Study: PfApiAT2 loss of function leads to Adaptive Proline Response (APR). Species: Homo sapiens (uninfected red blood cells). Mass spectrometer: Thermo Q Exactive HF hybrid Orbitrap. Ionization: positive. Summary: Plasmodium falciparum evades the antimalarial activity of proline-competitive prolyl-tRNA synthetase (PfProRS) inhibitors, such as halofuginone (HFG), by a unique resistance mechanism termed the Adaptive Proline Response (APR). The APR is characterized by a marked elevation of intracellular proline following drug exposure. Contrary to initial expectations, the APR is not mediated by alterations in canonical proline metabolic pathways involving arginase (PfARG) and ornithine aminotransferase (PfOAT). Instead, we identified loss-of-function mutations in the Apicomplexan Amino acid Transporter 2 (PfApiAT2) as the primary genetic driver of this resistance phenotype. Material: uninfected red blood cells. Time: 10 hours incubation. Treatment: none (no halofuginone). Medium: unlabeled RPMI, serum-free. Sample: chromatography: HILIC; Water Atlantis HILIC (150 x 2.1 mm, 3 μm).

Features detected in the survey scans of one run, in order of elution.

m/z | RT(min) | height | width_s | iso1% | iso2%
244.154 | 8.00 | 3.4e5 | 5 | 15 | -
195.080 | 8.00 | 3.2e5 | 3 | - | -
158.154 | 8.00 | 3.0e5 | 17 | - | -
405.984 | 8.00 | 2.9e5 | 4 | 17 | -
374.036 | 8.00 | 2.7e5 | 4 | - | -
90.055 | 8.01 | 1.2e6 | 2 | - | -
133.097 | 8.01 | 2.5e5 | 4 | - | -
122.925 | 8.01 | 1.5e6 | 5 | - | -
72.081 | 8.01 | 2.8e5 | 6 | - | -
215.089 | 8.02 | 2.4e5 | 44 | - | -
278.116 | 8.02 | 2.3e5 | 10 | - | -
187.218 | 8.02 | 2.2e5 | 4 | - | -
124.087 | 8.03 | 8.1e5 | 2 | - | -
90.977 | 8.03 | 4.0e5 | 28 | - | -
316.072 | 8.04 | 1.9e6 | 3 | 9 | 9
76.039 | 8.04 | 8.3e5 | 1 | - | -
118.065 | 8.04 | 7.0e5 | 24 | - | -
319.105 | 8.04 | 3.7e5 | 4 | 18 | -
114.092 | 8.04 | 3.4e5 | 36 | - | -
133.061 | 8.04 | 9.3e5 | 2 | - | -
124.087 | 8.05 | 8.0e5 | 1 | - | -
134.117 | 8.05 | 5.0e5 | 6 | - | -
240.104 | 8.05 | 2.4e5 | 4 | - | -
367.030 | 8.05 | 2.1e5 | 4 | - | -
186.233 | 8.05 | 2.1e5 | 7 | - | -
300.098 | 8.05 | 2.0e5 | 3 | 22 | -
283.069 | 8.06 | 1.4e6 | 4 | 10 | 5
131.118 | 8.06 | 3.9e5 | 4 | - | -
298.154 | 8.06 | 3.3e5 | 3 | 9 | -
383.004 | 8.06 | 3.2e5 | 3 | - | -
591.072 | 8.06 | 2.9e5 | 3 | 22 | 32
398.978 | 8.06 | 2.4e5 | 4 | - | -
236.071 | 8.06 | 2.1e5 | 31 | - | -
76.039 | 8.06 | 1.9e6 | 2 | 3 | -
200.128 | 8.06 | 7.4e5 | 4 | 9 | -
428.005 | 8.06 | 3.0e5 | 3 | - | -
575.098 | 8.06 | 2.9e5 | 3 | 23 | 25
120.003 | 8.07 | 5.7e5 | 4 | - | -
151.951 | 8.08 | 9.3e5 | 5 | - | -
135.977 | 8.08 | 4.1e5 | 4 | - | -
